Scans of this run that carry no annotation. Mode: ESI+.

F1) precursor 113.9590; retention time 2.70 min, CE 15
94.233 | 100

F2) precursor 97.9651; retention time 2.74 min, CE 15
96.425 | 26;
92.699 | 22;
82.649 | 35;
61.473 | 100;
56.822 | 39

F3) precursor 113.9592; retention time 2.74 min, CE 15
113.957 | 100

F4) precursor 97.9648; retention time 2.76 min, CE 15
63.825 | 100

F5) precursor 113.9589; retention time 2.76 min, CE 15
75.958 | 100

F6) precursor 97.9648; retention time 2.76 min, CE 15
54.773 | 54;
52.795 | 100

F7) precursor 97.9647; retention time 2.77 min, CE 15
92.302 | 38;
79.994 | 100;
70.523 | 82;
50.275 | 36

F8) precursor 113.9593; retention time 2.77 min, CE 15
63.027 | 100

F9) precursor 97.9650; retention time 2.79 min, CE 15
90.244 | 65;
80.910 | 87;
76.317 | 100;
56.147 | 100;
53.346 | 96

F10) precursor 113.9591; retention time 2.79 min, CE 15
113.959 | 54;
90.287 | 100;
61.627 | 46;
53.733 | 26;
50.785 | 44

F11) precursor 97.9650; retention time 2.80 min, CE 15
89.506 | 25;
76.301 | 51;
60.160 | 100

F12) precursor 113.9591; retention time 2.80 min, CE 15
86.198 | 100;
54.284 | 71

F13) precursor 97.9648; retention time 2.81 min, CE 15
69.379 | 74;
63.452 | 100;
58.935 | 92

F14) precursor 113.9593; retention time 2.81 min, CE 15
108.190 | 100

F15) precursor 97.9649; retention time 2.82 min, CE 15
85.094 | 100;
63.101 | 44

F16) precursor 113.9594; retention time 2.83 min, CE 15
79.683 | 100;
72.934 | 33

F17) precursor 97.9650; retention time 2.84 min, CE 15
53.940 | 100;
53.017 | 88

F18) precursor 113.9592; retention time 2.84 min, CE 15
90.708 | 100

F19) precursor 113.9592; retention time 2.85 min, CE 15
72.933 | 100

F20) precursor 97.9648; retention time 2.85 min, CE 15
61.554 | 100;
57.539 | 24

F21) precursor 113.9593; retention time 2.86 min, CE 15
79.643 | 11;
76.939 | 100

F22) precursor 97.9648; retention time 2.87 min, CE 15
95.581 | 74;
87.982 | 56;
85.186 | 100;
72.217 | 64

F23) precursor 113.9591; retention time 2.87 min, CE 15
73.937 | 100

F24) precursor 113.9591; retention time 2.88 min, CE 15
73.068 | 100

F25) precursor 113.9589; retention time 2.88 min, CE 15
108.217 | 77;
79.325 | 100;
75.957 | 67;
61.082 | 83;
59.347 | 77;
57.825 | 73

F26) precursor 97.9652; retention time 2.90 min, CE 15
86.549 | 14;
74.419 | 24;
71.314 | 16;
60.861 | 100;
59.122 | 9

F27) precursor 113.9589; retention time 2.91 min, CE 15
73.257 | 77;
61.613 | 68;
59.675 | 69;
50.782 | 100

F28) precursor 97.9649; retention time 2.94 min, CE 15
93.650 | 69;
88.040 | 47;
79.780 | 94;
70.853 | 92;
69.692 | 42;
67.887 | 100

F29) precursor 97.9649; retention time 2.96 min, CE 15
71.012 | 100

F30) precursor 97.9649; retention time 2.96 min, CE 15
71.913 | 100

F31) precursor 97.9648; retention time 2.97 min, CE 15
90.793 | 67;
66.243 | 100;
57.231 | 59;
56.534 | 55

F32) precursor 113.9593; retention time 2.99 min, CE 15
90.537 | 51;
86.091 | 100;
84.206 | 100;
81.531 | 54;
68.304 | 60;
63.076 | 69

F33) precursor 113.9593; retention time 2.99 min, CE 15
113.960 | 100

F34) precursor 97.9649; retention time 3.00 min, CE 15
66.192 | 63;
55.510 | 100

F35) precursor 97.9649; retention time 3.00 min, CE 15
88.057 | 95;
85.118 | 64;
69.357 | 73;
55.970 | 100

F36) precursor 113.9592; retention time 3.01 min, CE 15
73.815 | 100

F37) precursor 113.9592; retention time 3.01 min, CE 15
91.050 | 100

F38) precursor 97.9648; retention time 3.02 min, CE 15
64.544 | 100

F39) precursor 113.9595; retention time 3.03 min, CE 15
92.013 | 84;
70.893 | 100;
62.991 | 71;
55.413 | 80;
53.194 | 84

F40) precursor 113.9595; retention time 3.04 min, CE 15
72.935 | 100

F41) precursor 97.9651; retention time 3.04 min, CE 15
92.898 | 61;
88.722 | 76;
78.705 | 76;
76.742 | 55;
66.784 | 52;
65.254 | 100

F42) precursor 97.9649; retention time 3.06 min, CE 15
88.291 | 69;
64.030 | 53;
63.885 | 100;
54.865 | 50;
53.150 | 62;
51.085 | 100

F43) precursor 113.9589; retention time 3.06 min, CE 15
104.553 | 100;
97.554 | 46;
78.496 | 97

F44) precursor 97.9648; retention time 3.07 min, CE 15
86.510 | 100;
84.846 | 45;
81.389 | 53;
76.204 | 85;
55.903 | 40

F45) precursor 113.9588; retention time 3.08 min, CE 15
81.143 | 39;
70.164 | 38;
58.752 | 100

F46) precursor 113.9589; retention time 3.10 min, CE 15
97.478 | 64;
89.117 | 34;
81.065 | 100;
60.455 | 63

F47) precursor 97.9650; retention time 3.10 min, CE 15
62.083 | 100

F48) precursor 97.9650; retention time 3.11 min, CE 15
79.565 | 74;
54.708 | 100

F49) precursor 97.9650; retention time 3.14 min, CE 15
94.516 | 23;
89.858 | 50;
83.148 | 21;
82.416 | 100;
60.295 | 53

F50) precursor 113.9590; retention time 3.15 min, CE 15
86.468 | 100

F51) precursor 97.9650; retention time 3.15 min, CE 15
97.239 | 100

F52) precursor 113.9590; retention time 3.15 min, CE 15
72.936 | 100

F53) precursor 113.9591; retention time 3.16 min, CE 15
102.339 | 27;
100.151 | 100;
99.159 | 34;
83.756 | 46;
79.732 | 27;
67.787 | 21;
55.386 | 59;
53.854 | 24;
52.376 | 20;
51.571 | 32

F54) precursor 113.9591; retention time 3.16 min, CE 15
113.019 | 100

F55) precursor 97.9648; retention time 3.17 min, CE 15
90.848 | 100

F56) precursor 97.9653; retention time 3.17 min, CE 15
73.644 | 100

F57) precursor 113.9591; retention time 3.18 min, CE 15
82.936 | 100;
79.440 | 49;
55.954 | 51

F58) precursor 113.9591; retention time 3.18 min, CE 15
98.019 | 100;
97.996 | 100

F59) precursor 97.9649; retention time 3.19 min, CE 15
73.008 | 43;
69.928 | 46;
69.642 | 100;
57.864 | 43

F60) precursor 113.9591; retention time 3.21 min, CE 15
93.601 | 65;
70.358 | 100;
66.213 | 70;
57.093 | 54;
55.095 | 43

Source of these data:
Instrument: Waters SYNAPT G2-S
